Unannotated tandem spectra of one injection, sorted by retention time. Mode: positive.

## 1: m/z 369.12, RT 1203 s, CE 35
strong (>30%): 177.11
medium (5-30%): 145.02

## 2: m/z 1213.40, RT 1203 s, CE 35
strong (>30%): 1151.18 1152.22 1169.19
medium (5-30%): 1170.22
weak (<5%): 697.24 989.22

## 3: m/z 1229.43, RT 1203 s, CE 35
strong (>30%): 1153.25 1154.35
medium (5-30%): 1152.56 1185.11 1186.24 1195.21 1196.13 1197.09 1198.13
weak (<5%): 991.33 1151.24

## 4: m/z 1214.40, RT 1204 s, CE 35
strong (>30%): 1151.20 1152.26 1169.25
medium (5-30%): 1153.21 1170.22 1171.34
weak (<5%): 697.18 1168.61

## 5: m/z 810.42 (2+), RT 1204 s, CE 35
strong (>30%): 679.84 680.65 722.68 736.39 737.08 1164.60
medium (5-30%): 665.86 666.61 738.05 787.89 788.66 1065.54 1165.57 1221.63

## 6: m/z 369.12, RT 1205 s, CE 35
strong (>30%): 177.05
weak (<5%): 145.11

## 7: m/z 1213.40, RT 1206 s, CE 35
strong (>30%): 1151.25 1152.16 1169.20
medium (5-30%): 1170.26
weak (<5%): 697.31 1179.18

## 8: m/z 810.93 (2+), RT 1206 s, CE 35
strong (>30%): 666.22 680.12 736.43 737.05
medium (5-30%): 667.17 681.10 722.62 738.02 788.15 1065.61 1164.54 1165.48 1166.55 1221.51

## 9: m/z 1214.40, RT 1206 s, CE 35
strong (>30%): 1151.22 1152.29 1169.17
medium (5-30%): 1153.29 1170.28 1171.32
weak (<5%): 697.30

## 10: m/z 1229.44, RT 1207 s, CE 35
strong (>30%): 1153.23 1154.17 1195.18 1196.15
medium (5-30%): 1182.49 1185.16 1186.19 1189.79 1197.18 1198.32
weak (<5%): 1151.66 1154.86 1184.32 1204.34

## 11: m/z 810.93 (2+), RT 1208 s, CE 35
strong (>30%): 680.12 736.66
medium (5-30%): 666.14 681.09 722.61 723.61 737.49 788.09 793.26 1065.51 1164.62 1165.60 1166.67 1221.59

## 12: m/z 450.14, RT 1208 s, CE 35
strong (>30%): 250.13 268.12
medium (5-30%): 269.17 432.22
weak (<5%): 251.08 433.27

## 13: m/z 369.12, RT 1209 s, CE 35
strong (>30%): 177.11
medium (5-30%): 145.12
weak (<5%): 178.09

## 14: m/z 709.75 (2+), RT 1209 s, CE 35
strong (>30%): 614.92 695.88
medium (5-30%): 387.85 401.89 468.77 606.88 615.77 628.63 629.34 687.60 688.38 802.32 964.37
weak (<5%): 696.87

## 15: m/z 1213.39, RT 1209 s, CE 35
strong (>30%): 1151.16 1152.26 1169.19
medium (5-30%): 887.35 1115.87 1118.78 1170.18 1173.19 1179.19 1180.23
weak (<5%): 697.02 759.21 888.62 969.62

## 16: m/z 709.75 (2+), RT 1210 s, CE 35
strong (>30%): 614.94 695.69
medium (5-30%): 387.90 401.93 468.75 615.82 628.95 687.97 696.37 964.32
weak (<5%): 379.99 606.62 628.10 802.26

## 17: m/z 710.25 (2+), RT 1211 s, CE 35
strong (>30%): 387.95 614.66 615.45 695.63 696.28
medium (5-30%): 401.72 468.86 606.72 607.34 628.65 629.39 687.91 802.25 964.30

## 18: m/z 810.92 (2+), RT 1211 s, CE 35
strong (>30%): 666.10 680.07 736.37 737.14
medium (5-30%): 681.06 722.43 737.99 788.08 789.03 793.33 1066.55 1164.62 1165.65 1221.65

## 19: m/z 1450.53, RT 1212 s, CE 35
strong (>30%): 1374.35 1375.45 1406.27 1418.37
medium (5-30%): 964.37 1373.67 1407.28 1417.74 1419.38
weak (<5%): 965.22 1256.41 1372.39

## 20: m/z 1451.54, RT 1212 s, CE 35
strong (>30%): 1374.29 1375.32 1406.35 1418.41
medium (5-30%): 1376.32 1405.65 1407.29 1408.31 1419.31 1420.47
weak (<5%): 964.36 1417.66

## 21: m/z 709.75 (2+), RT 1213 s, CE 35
strong (>30%): 614.65 615.37 695.62 696.32
medium (5-30%): 293.12 387.76 388.40 468.78 606.66 607.47 628.58 629.29 687.89 964.12

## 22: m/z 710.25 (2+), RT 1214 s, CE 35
strong (>30%): 614.65 615.42 695.91
medium (5-30%): 387.96 401.90 468.85 606.90 628.61 629.34 687.86 695.13 696.82 802.32 964.10

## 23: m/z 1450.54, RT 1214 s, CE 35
strong (>30%): 1374.33 1375.47 1406.25
medium (5-30%): 1372.34 1407.32 1418.34 1419.43
weak (<5%): 964.34 1416.22 1417.38

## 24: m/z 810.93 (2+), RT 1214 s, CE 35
strong (>30%): 680.07 736.62
medium (5-30%): 666.14 667.01 680.92 722.74 737.54 788.11 793.26 1065.49 1164.56 1165.63 1221.60 1222.72

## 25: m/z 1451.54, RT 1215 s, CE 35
strong (>30%): 1373.80 1374.40 1375.35 1406.44 1418.32
medium (5-30%): 1376.46 1405.66 1407.34 1408.28 1417.33 1419.32 1420.28
weak (<5%): 964.29 965.32

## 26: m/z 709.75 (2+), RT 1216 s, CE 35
strong (>30%): 387.87 614.59 615.36 695.53 696.35
medium (5-30%): 401.81 468.93 516.08 606.68 628.54 629.34 687.93 964.31
weak (<5%): 515.05

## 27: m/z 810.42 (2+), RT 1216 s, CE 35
strong (>30%): 680.11 736.65
medium (5-30%): 665.85 666.61 681.13 722.41 723.22 737.60 788.16 793.21 1065.53 1164.59 1165.62 1221.65

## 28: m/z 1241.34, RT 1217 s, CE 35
strong (>30%): 625.21 1079.10
medium (5-30%): 579.14 626.19 787.11 788.25 1080.23
weak (<5%): 415.17

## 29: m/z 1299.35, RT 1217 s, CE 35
strong (>30%): 683.12 1137.06
medium (5-30%): 431.07 655.20 684.19 845.03 1138.10
weak (<5%): 387.20 403.24 846.06

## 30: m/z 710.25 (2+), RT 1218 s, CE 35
strong (>30%): 613.99 614.94 615.98 628.90 694.63 695.62
medium (5-30%): 388.45 401.54 402.41 468.42 607.02 627.80 687.85 696.40

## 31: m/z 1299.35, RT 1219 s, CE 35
strong (>30%): 683.13
medium (5-30%): 431.13 655.18 684.26 845.00 1137.05 1138.10
weak (<5%): 463.30 637.11 665.18 846.10

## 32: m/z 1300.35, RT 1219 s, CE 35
strong (>30%): 683.11
medium (5-30%): 655.18 684.15 844.96 1137.07 1138.08
weak (<5%): 431.09 637.26 846.04

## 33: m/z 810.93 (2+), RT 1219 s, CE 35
strong (>30%): 680.10 736.63
medium (5-30%): 666.08 681.03 722.72 727.71 737.58 788.08 793.65 1065.46 1164.57 1165.60 1221.69 1222.61

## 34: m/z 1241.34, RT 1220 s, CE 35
strong (>30%): 625.18 787.14 1079.15
medium (5-30%): 579.26 626.20 786.30 1080.11
weak (<5%): 387.12 405.24 415.14 433.15 607.18 788.21 948.09

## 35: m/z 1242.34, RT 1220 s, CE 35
strong (>30%): 625.15 626.12 787.16 1079.13
medium (5-30%): 579.21 627.19 786.47 788.06 1080.13 1081.07
weak (<5%): 405.25 415.06 789.11 949.32

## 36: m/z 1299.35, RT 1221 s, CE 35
strong (>30%): 683.17 1137.06
medium (5-30%): 431.10 655.15 684.19 845.07 1138.21
weak (<5%): 387.09 463.20 656.27

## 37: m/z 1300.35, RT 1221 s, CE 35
strong (>30%): 683.14
medium (5-30%): 655.15 684.13 845.04 1137.03 1138.09
weak (<5%): 387.20 431.13 609.25 656.21 685.20 846.08

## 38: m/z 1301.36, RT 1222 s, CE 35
strong (>30%): 683.19 684.23 1137.08
medium (5-30%): 655.21 685.23 845.02 846.00 1138.07
weak (<5%): 387.20 431.18 1139.07

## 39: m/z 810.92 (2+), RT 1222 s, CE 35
strong (>30%): 680.06 736.59
medium (5-30%): 666.18 680.92 722.59 727.67 737.50 788.20 793.84 1065.55 1066.48 1164.55 1165.54 1221.60

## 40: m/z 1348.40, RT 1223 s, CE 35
strong (>30%): 1299.07
medium (5-30%): 683.24 845.07 1137.29 1298.43

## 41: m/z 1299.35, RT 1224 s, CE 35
strong (>30%): 683.16 1137.07
medium (5-30%): 431.16 655.24 684.15 845.02 1138.07
weak (<5%): 637.11

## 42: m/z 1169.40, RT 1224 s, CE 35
strong (>30%): 1137.16 1138.24
medium (5-30%): 1071.75 1072.50
weak (<5%): 926.26 1073.32

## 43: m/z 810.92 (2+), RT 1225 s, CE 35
strong (>30%): 680.08 736.64
medium (5-30%): 666.24 681.09 722.72 737.67 788.26 793.11 1065.40 1164.62 1165.59 1166.73 1221.60 1222.58

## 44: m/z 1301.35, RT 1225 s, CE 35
strong (>30%): 683.16 684.24
medium (5-30%): 655.18 685.19 845.02 1137.06 1138.09
weak (<5%): 431.13 637.22 656.28 846.09 1139.13

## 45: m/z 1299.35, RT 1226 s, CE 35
strong (>30%): 683.15 1137.11
medium (5-30%): 431.16 655.24 684.12 845.06 1138.12
weak (<5%): 637.25 975.05

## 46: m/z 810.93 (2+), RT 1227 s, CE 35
strong (>30%): 680.11 736.65
medium (5-30%): 665.84 666.62 681.07 722.50 737.54 788.22 793.13 1065.61 1164.51 1165.65 1221.62 1222.64

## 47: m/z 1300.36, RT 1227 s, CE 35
strong (>30%): 683.11
medium (5-30%): 431.29 655.17 684.23 845.00 846.08 1137.02 1138.05
weak (<5%): 387.16 637.20 685.32 975.11 1139.05

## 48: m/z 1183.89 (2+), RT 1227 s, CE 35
strong (>30%): 1064.90 1145.69 1146.29 1147.07
medium (5-30%): 941.95 1065.85 1085.94 1087.15 1087.93 1103.21 1152.85 1153.79 1161.05
weak (<5%): 1079.99

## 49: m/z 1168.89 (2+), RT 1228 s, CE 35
strong (>30%): 1072.00 1072.83 1137.26 1138.26
medium (5-30%): 845.34 924.39 925.63 926.40 1007.49 1070.83 1073.86 1131.59 1145.81 1146.87

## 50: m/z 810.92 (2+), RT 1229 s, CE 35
strong (>30%): 680.04 736.65
medium (5-30%): 666.11 680.96 722.59 737.65 788.26 793.13 1065.58 1164.55 1165.54 1221.63 1222.62
weak (<5%): 727.77

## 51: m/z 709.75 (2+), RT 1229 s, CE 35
strong (>30%): 614.67 615.41 695.64 696.37
medium (5-30%): 387.88 468.80 606.76 613.74 628.77 687.62 688.33 694.75
weak (<5%): 607.49 629.66

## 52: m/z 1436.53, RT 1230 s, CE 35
strong (>30%): 1374.34 1375.38
medium (5-30%): 1392.36 1393.38
weak (<5%): 1372.22

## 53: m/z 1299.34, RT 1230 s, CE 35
strong (>30%): 683.12 1137.04
medium (5-30%): 431.20 655.23 684.16 817.15 845.08 845.94 1108.99 1138.23 1271.03
weak (<5%): 459.16 463.23 656.28

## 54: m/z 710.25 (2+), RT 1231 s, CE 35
strong (>30%): 614.96 695.90
medium (5-30%): 387.85 468.86 606.93 614.13 615.75 628.99 687.93 695.23 696.77

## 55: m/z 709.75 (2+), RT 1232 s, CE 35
strong (>30%): 614.67 615.36 695.73 696.38
medium (5-30%): 387.93 468.86 606.85 628.89 687.64 688.38 694.81
weak (<5%): 386.85 401.83 482.71

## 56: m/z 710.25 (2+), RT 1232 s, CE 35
strong (>30%): 614.67 615.42 695.90
medium (5-30%): 387.91 468.75 606.69 628.44 629.32 687.96 695.00 696.83
weak (<5%): 616.23

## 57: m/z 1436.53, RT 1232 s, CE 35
strong (>30%): 1374.39 1375.37 1392.33
medium (5-30%): 1373.68 1393.34
weak (<5%): 1372.30

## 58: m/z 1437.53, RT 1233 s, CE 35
strong (>30%): 1374.33 1375.42
medium (5-30%): 1376.39 1392.37 1393.38 1394.44
weak (<5%): 1391.68

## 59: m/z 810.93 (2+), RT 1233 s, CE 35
strong (>30%): 680.09 736.69
medium (5-30%): 666.10 681.08 722.69 727.75 737.63 788.18 1065.54 1164.59 1165.58 1221.62 1222.63
weak (<5%): 1066.56

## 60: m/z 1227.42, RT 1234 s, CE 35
strong (>30%): 1151.19 1152.24 1183.22
medium (5-30%): 1184.28 1195.18
weak (<5%): 697.20

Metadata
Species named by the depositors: Solanum melongena
Instrument: LTQ-FT (Thermo Fisher Scientific)
Sample: tissue: peel of fruit; organism: Solanum melongena; cultivar: Senryounigou
Title: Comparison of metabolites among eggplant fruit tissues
